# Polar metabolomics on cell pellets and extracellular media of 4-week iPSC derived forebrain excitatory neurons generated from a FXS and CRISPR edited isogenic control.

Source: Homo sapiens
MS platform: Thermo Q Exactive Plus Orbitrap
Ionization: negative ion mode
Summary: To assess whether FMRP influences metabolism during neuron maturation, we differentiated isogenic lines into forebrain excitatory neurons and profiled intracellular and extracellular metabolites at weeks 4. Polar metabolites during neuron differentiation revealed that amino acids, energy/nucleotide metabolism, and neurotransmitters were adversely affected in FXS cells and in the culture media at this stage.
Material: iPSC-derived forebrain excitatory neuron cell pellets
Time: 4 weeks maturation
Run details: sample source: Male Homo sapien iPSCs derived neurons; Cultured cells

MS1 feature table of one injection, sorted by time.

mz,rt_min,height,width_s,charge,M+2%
187.098,2.43,4.2e5,54,-,-
220.084,2.43,4.1e5,5,-,-
96.044,2.43,4.0e5,44,-,-
139.014,2.43,4.0e5,9,-,-
257.116,2.43,4.0e5,24,1,19
132.029,2.43,3.9e5,16,-,-
170.072,2.43,3.7e5,7,-,-
72.992,2.43,3.7e5,16,-,-
164.057,2.43,3.5e5,7,-,-
199.098,2.43,3.5e5,10,-,-
152.082,2.43,3.4e5,54,-,-
278.116,2.43,3.3e5,5,1,-
168.077,2.43,3.1e5,13,-,-
139.061,2.43,3.0e5,9,-,-
148.014,2.43,2.8e5,7,-,-
112.998,2.43,2.8e5,14,-,-
167.045,2.43,2.7e5,33,-,-
154.025,2.43,2.6e5,7,-,-
127.014,2.43,2.6e5,10,-,-
125.054,2.43,2.4e5,34,-,-
163.070,2.43,2.3e5,23,-,-
163.025,2.43,2.2e5,13,-,-
112.014,2.43,2.1e5,14,-,-
96.019,2.43,2.1e5,21,-,-
238.074,2.43,2.1e5,8,-,-
174.086,2.43,2.0e5,7,-,-
163.051,2.43,2.0e5,11,-,-
245.079,2.43,1.9e5,10,-,-
156.041,2.43,1.9e5,9,-,-
269.080,2.43,1.9e5,4,-,-
224.058,2.43,1.8e5,27,-,-
151.039,2.43,1.8e5,9,-,-
233.068,2.43,1.6e5,6,-,-
260.116,2.43,1.6e5,4,-,-
248.115,2.43,1.5e5,7,-,-
246.063,2.43,1.4e5,6,-,-
260.079,2.43,1.4e5,4,-,-
285.127,2.43,1.4e5,6,1,-
556.234,2.44,7.1e5,5,1,-
554.219,2.44,2.0e5,4,1,-
522.192,2.44,2.0e5,4,1,-
447.130,2.44,9.4e4,9,1,-
337.116,2.46,6.0e5,5,1,-
213.963,2.46,5.7e5,14,-,-
120.900,2.46,5.6e5,16,-,-
149.060,2.46,3.8e5,9,-,-
171.102,2.46,3.8e5,27,-,-
524.208,2.46,3.0e5,5,1,-
542.219,2.46,2.7e5,6,1,-
127.075,2.46,2.6e5,17,-,-
143.070,2.46,2.4e5,76,-,-
164.890,2.46,2.3e5,16,-,-
486.140,2.46,2.2e5,6,1,-
586.245,2.46,1.8e5,6,1,-
319.096,2.46,8.0e4,9,-,-
162.893,2.48,6.1e5,19,-,-
107.037,2.48,4.0e5,6,-,-
157.086,2.48,3.0e5,33,-,-
299.114,2.48,2.1e5,11,-,-
335.091,2.48,8.5e4,11,-,-
134.006,2.51,2.5e5,16,-,-
133.065,2.51,1.5e5,6,-,-
245.104,2.51,9.9e4,9,-,-
169.097,2.53,3.2e5,22,-,-
130.086,2.53,2.7e5,107,-,-
73.028,2.53,2.5e5,44,-,-
113.023,2.53,1.8e5,17,-,-
107.049,2.53,1.4e5,7,-,-
91.039,2.53,1.2e5,6,-,-
171.011,2.55,2.7e5,17,-,-
146.024,2.55,1.8e5,14,-,-
178.098,2.55,1.5e5,7,-,-
202.062,2.55,1.3e5,6,-,-
100.984,2.55,1.3e5,6,-,-
242.116,2.55,8.5e4,4,-,-
246.100,2.58,3.1e5,10,-,-
234.100,2.58,2.7e5,6,-,-
263.105,2.58,2.2e5,10,-,-
256.095,2.58,2.1e5,10,-,-
211.081,2.58,1.9e5,22,-,-
211.062,2.58,1.8e5,7,-,-
279.112,2.58,1.7e5,4,-,-
255.064,2.58,1.5e5,4,-,-
234.063,2.58,1.4e5,4,-,-
292.096,2.58,1.3e5,16,-,-
113.060,2.58,1.3e5,9,-,-
251.069,2.58,1.3e5,7,-,-
268.120,2.58,1.3e5,4,-,-
243.089,2.58,1.3e5,4,-,-
172.991,2.60,6.3e5,17,-,-
420.070,2.60,2.4e5,13,1,-
232.084,2.65,5.4e5,4,-,-
264.101,2.65,4.1e5,10,-,-
271.095,2.65,3.6e5,4,-,-
245.116,2.65,2.2e5,5,-,-
254.080,2.65,2.2e5,4,-,-
112.998,2.65,2.1e5,13,-,-
133.015,2.65,2.0e5,9,-,-
287.127,2.65,1.8e5,4,-,-
270.100,2.65,1.7e5,13,-,-
174.086,2.65,1.7e5,19,-,-
279.112,2.65,1.5e5,4,-,-
223.083,2.65,1.5e5,4,-,-
291.112,2.65,1.5e5,6,-,-
306.111,2.65,1.5e5,6,-,-
240.108,2.65,1.4e5,4,-,-
225.078,2.65,1.4e5,4,-,-
299.126,2.65,1.4e5,4,-,-
254.069,2.65,1.4e5,4,-,-
324.122,2.65,1.4e5,4,-,-
273.074,2.65,1.3e5,4,-,-
336.132,2.65,1.3e5,26,-,-
258.111,2.65,1.3e5,4,-,-
225.053,2.65,1.3e5,4,-,-
91.039,2.65,1.2e5,6,-,-
71.012,2.65,1.2e5,6,-,-
229.092,2.65,1.2e5,4,-,-
228.100,2.65,1.2e5,4,-,-
121.027,2.67,3.5e5,13,-,-
116.927,2.67,2.0e5,32,-,-
272.079,2.70,8.6e4,4,-,-
120.043,2.72,1.7e5,11,-,-
108.027,2.72,1.7e5,11,-,-
130.050,2.72,1.5e5,6,-,-
229.121,2.72,9.3e4,4,-,-
106.016,2.75,2.0e5,10,-,-
101.982,2.75,1.8e5,14,-,-
126.066,2.75,1.4e5,14,-,-
109.051,2.75,1.2e5,7,-,-
399.127,2.75,1.2e5,23,-,-
138.019,2.75,1.2e5,13,-,-
106.043,2.77,2.9e5,9,-,-
204.052,2.77,2.6e5,33,-,-
175.098,2.77,2.5e5,16,-,-
127.014,2.77,2.4e5,24,-,-
168.077,2.77,2.3e5,19,-,-
192.041,2.77,2.2e5,13,-,-
147.075,2.77,2.1e5,23,-,-
198.042,2.77,1.9e5,11,-,-
148.014,2.77,1.8e5,7,-,-
148.087,2.77,1.8e5,24,-,-
181.072,2.77,1.6e5,9,-,-
85.039,2.77,1.5e5,19,-,-
202.109,2.77,1.5e5,14,-,-
178.025,2.77,1.3e5,10,-,-
223.083,2.77,1.1e5,7,-,-
242.080,2.77,1.1e5,4,-,-
295.107,2.77,9.5e4,4,-,-
221.058,2.77,9.4e4,4,-,-
107.037,2.79,5.1e5,7,-,-
220.084,2.79,3.1e5,6,-,-
163.051,2.79,2.4e5,19,-,-
185.070,2.79,1.9e5,7,-,-
197.046,2.79,1.8e5,7,-,-
205.109,2.79,1.8e5,7,-,-
178.098,2.79,1.8e5,6,-,-
188.065,2.79,1.5e5,13,-,-
105.032,2.79,1.3e5,10,-,-
268.121,2.79,1.1e5,4,-,-
238.093,2.79,9.7e4,4,-,-
267.112,2.79,9.3e4,4,-,-
91.021,2.82,4.5e5,30,-,-
106.043,2.82,3.1e5,11,-,-
124.014,2.82,3.1e5,19,-,-
134.059,2.82,2.6e5,19,-,-
123.038,2.82,2.4e5,14,-,-
144.043,2.82,2.4e5,26,-,-
163.025,2.82,2.1e5,19,-,-
185.057,2.82,1.6e5,13,-,-
93.019,2.82,1.5e5,6,-,-
238.085,2.84,2.9e5,3,-,-
207.052,2.84,2.1e5,24,-,-
178.081,2.84,2.0e5,9,-,-
107.049,2.84,1.9e5,13,-,-
235.084,2.84,1.7e5,9,-,-
128.932,2.84,1.7e5,11,-,-
298.106,2.84,1.6e5,7,-,-
299.127,2.84,1.5e5,9,-,-
204.077,2.84,1.5e5,6,-,-
203.068,2.84,1.4e5,6,-,-
310.143,2.84,1.4e5,7,-,-
234.063,2.84,1.4e5,4,-,-
225.078,2.84,1.4e5,7,-,-
162.054,2.84,1.4e5,10,-,-
243.089,2.84,1.3e5,10,-,-
246.063,2.84,1.1e5,4,-,-
274.095,2.84,1.1e5,4,-,-
115.039,2.87,4.8e5,37,-,-
249.089,2.89,3.4e5,3,-,-
85.003,2.89,3.2e5,14,-,-
84.019,2.89,3.0e5,14,-,-
257.079,2.89,2.4e5,3,-,-
195.052,2.89,2.0e5,6,-,-
305.127,2.89,1.9e5,3,-,-
165.030,2.89,1.7e5,9,-,-
125.054,2.89,1.5e5,16,-,-
254.080,2.89,1.5e5,4,-,-
266.080,2.89,1.4e5,7,-,-
143.046,2.89,1.4e5,6,-,-
268.132,2.89,1.3e5,4,-,-
247.095,2.89,1.3e5,4,-,-
261.111,2.89,1.3e5,10,-,-
233.079,2.89,1.2e5,4,-,-
287.090,2.89,1.2e5,4,-,-
266.105,2.89,1.1e5,4,-,-
224.068,2.89,1.1e5,13,-,-
83.013,2.91,1.4e5,6,-,-
190.054,2.94,2.7e5,30,-,-
98.948,2.94,1.7e5,9,-,-
143.082,2.94,1.4e5,6,-,-
162.959,2.94,1.4e5,6,-,-
117.020,2.96,6.1e5,6,-,-
194.104,2.96,2.4e5,16,-,-
97.065,2.96,1.0e5,6,-,-
255.064,2.98,1.0e5,4,-,-
224.069,2.98,9.5e4,4,-,-
227.057,2.98,9.0e4,4,-,-
320.127,2.98,8.9e4,9,-,-
311.138,2.98,8.9e4,4,-,-
337.117,2.98,8.7e4,4,-,-
240.064,2.98,8.6e4,6,-,-
240.126,2.98,8.0e4,4,-,-
222.100,2.99,4.4e5,20,1,-
224.094,3.03,5.7e5,17,-,-
238.110,3.03,1.8e5,16,-,-
133.065,3.03,1.6e5,13,-,-
223.083,3.03,1.3e5,7,-,-
138.019,3.03,1.2e5,7,-,-
259.132,3.03,1.2e5,4,-,-
238.093,3.03,1.2e5,4,-,-
233.079,3.03,1.1e5,4,-,-
301.106,3.03,1.0e5,4,-,-
287.090,3.03,1.0e5,7,-,-
229.084,3.06,6.9e5,4,1,-
223.074,3.06,6.2e5,4,-,-
93.033,3.06,5.7e5,217,-,-
215.068,3.06,3.9e5,7,-,-
189.089,3.06,3.4e5,50,-,-
227.068,3.06,3.3e5,9,-,-
259.095,3.06,3.2e5,7,-,-
215.057,3.06,3.1e5,17,-,-
162.041,3.06,3.1e5,7,-,-
164.057,3.06,3.1e5,11,-,-
179.093,3.06,2.9e5,17,-,-
241.121,3.06,2.9e5,4,-,-
217.084,3.06,2.8e5,13,-,-
273.111,3.06,2.7e5,5,-,-
174.086,3.06,2.6e5,17,-,-
106.043,3.06,2.5e5,10,-,-
250.085,3.06,2.3e5,5,-,-
245.079,3.06,2.3e5,5,-,-
142.061,3.06,2.2e5,9,-,-
165.066,3.06,2.1e5,17,-,-
224.058,3.06,2.1e5,4,-,-
133.015,3.06,2.1e5,9,-,-
217.109,3.06,2.0e5,10,-,-
235.083,3.06,2.0e5,4,-,-
166.025,3.06,2.0e5,9,-,-
195.052,3.06,1.9e5,9,-,-
219.052,3.06,1.8e5,6,-,-
165.030,3.06,1.7e5,6,-,-
206.057,3.06,1.7e5,10,-,-
307.107,3.06,1.7e5,4,-,-
233.068,3.06,1.6e5,9,-,-
246.063,3.06,1.6e5,4,-,-
323.138,3.06,1.6e5,6,-,-
251.069,3.06,1.5e5,7,-,-
321.122,3.06,1.5e5,4,-,-
268.132,3.06,1.4e5,10,-,-
225.078,3.06,1.4e5,4,-,-
248.115,3.06,1.4e5,7,-,-
312.122,3.06,1.4e5,9,-,-
306.111,3.06,1.3e5,6,-,-
267.112,3.06,1.3e5,4,-,-
293.127,3.06,1.3e5,9,-,-
297.111,3.06,1.3e5,7,-,-
234.063,3.06,1.3e5,4,-,-
236.079,3.06,1.2e5,4,-,-
277.096,3.06,1.2e5,4,-,-
231.052,3.06,1.2e5,4,-,-
192.981,3.08,3.7e5,16,-,-
84.044,3.08,2.2e5,69,-,-
353.049,3.08,6.2e5,15,-,-
84.019,3.13,3.7e5,10,-,-
132.029,3.13,3.6e5,10,-,-
99.055,3.13,3.3e5,43,-,-
85.003,3.13,2.9e5,10,-,-
72.992,3.13,2.9e5,17,-,-
78.985,3.13,2.8e5,6,-,-
72.008,3.13,2.7e5,63,-,-
112.003,3.13,2.0e5,14,-,-
127.014,3.13,1.9e5,10,-,-
284.127,3.13,1.9e5,16,-,-
171.102,3.13,1.7e5,7,-,-
93.019,3.13,1.4e5,9,-,-
317.127,3.13,9.9e4,17,-,-
281.127,3.13,9.7e4,4,-,-
244.104,3.13,9.6e4,4,-,-
297.122,3.13,9.4e4,7,-,-
242.080,3.13,8.9e4,6,-,-
229.121,3.13,8.8e4,4,-,-
314.138,3.13,8.4e4,10,-,-
245.116,3.15,1.9e5,21,-,-
354.053,3.15,1.6e5,14,-,-
286.106,3.15,1.4e5,4,-,-
246.063,3.15,1.3e5,4,-,-
231.063,3.15,1.2e5,4,-,-
236.079,3.15,9.9e4,6,-,-
128.932,3.20,6.5e5,17,-,-
240.108,3.20,1.0e5,4,1,-
255.100,3.22,7.1e5,5,-,-
227.105,3.22,7.1e5,5,-,-
242.105,3.22,7.0e5,5,-,-
149.035,3.22,6.6e5,17,-,-
79.029,3.22,6.5e5,17,-,-
94.040,3.22,5.9e5,19,-,-
100.003,3.22,5.8e5,17,-,-
108.032,3.22,5.8e5,11,-,-
154.061,3.22,5.6e5,19,-,-
252.100,3.22,5.5e5,5,-,-
232.084,3.22,5.4e5,11,-,-
95.060,3.22,5.2e5,90,-,-
187.073,3.22,5.0e5,16,-,-
251.105,3.22,5.0e5,6,-,-
282.111,3.22,4.9e5,5,-,-
253.084,3.22,4.9e5,5,-,-
116.034,3.22,4.8e5,19,-,-
141.030,3.22,4.8e5,7,-,-
178.073,3.22,4.7e5,13,-,-
266.116,3.22,4.6e5,5,-,-
155.045,3.22,4.3e5,16,-,-
192.077,3.22,4.2e5,19,-,-
214.109,3.22,4.1e5,31,-,-
222.078,3.22,4.0e5,5,-,-
96.032,3.22,3.9e5,14,-,-
268.096,3.22,3.8e5,5,-,-
264.101,3.22,3.8e5,5,-,-
129.045,3.22,3.8e5,7,-,-
246.100,3.22,3.8e5,5,-,-
226.110,3.22,3.8e5,10,-,-
220.084,3.22,3.7e5,4,-,-
239.069,3.22,3.6e5,5,-,-
231.100,3.22,3.3e5,5,-,-
137.058,3.22,3.3e5,14,-,-
226.084,3.22,3.2e5,5,-,-
285.111,3.22,3.2e5,5,-,-
258.100,3.22,3.1e5,5,-,-
192.088,3.22,3.0e5,17,-,-
256.096,3.22,3.0e5,6,-,-
182.056,3.22,3.0e5,17,-,-
215.105,3.22,3.0e5,20,-,-
294.111,3.22,3.0e5,5,-,-
240.100,3.22,2.9e5,6,-,-
280.096,3.22,2.9e5,5,-,-
254.105,3.22,2.9e5,10,-,-
229.073,3.22,2.9e5,4,-,-
270.111,3.22,2.8e5,10,-,-
156.031,3.22,2.8e5,7,-,-
217.109,3.22,2.8e5,7,-,-
244.120,3.22,2.8e5,6,-,-
296.127,3.22,2.7e5,6,-,-
256.084,3.22,2.7e5,7,-,-
188.046,3.22,2.7e5,14,-,-
85.039,3.22,2.7e5,52,-,-
221.068,3.22,2.6e5,5,-,-
168.077,3.22,2.6e5,16,-,-
231.088,3.22,2.5e5,6,-,-
181.072,3.22,2.5e5,10,-,-
283.132,3.22,2.5e5,4,-,-
154.025,3.22,2.4e5,13,-,-
254.116,3.22,2.4e5,6,-,-
280.132,3.22,2.4e5,7,-,-
265.121,3.22,2.3e5,6,1,-
283.095,3.22,2.2e5,5,-,-
178.098,3.22,2.2e5,7,-,-
271.132,3.22,2.2e5,5,-,-
192.052,3.22,2.2e5,14,-,-
276.101,3.22,2.1e5,13,-,-
290.116,3.22,2.1e5,7,-,-
256.121,3.22,2.0e5,6,-,-
279.111,3.22,2.0e5,4,-,-
291.112,3.22,2.0e5,3,-,-
252.090,3.22,2.0e5,6,-,-
269.080,3.22,1.9e5,5,-,-
235.083,3.22,1.9e5,4,-,-
308.127,3.22,1.9e5,11,-,-
261.111,3.22,1.9e5,6,-,-
260.115,3.22,1.7e5,7,-,-
292.132,3.22,1.7e5,7,-,-
272.116,3.22,1.7e5,6,-,-
232.120,3.22,1.6e5,6,-,-
228.100,3.22,1.6e5,3,-,-
300.122,3.22,1.6e5,4,-,-
310.106,3.22,1.6e5,4,-,-
260.079,3.22,1.6e5,4,-,-
270.100,3.22,1.5e5,7,-,-
253.121,3.23,2.9e5,5,-,-
295.131,3.23,1.5e5,6,-,-
203.057,3.25,6.7e5,7,-,-
172.051,3.25,6.7e5,17,-,-
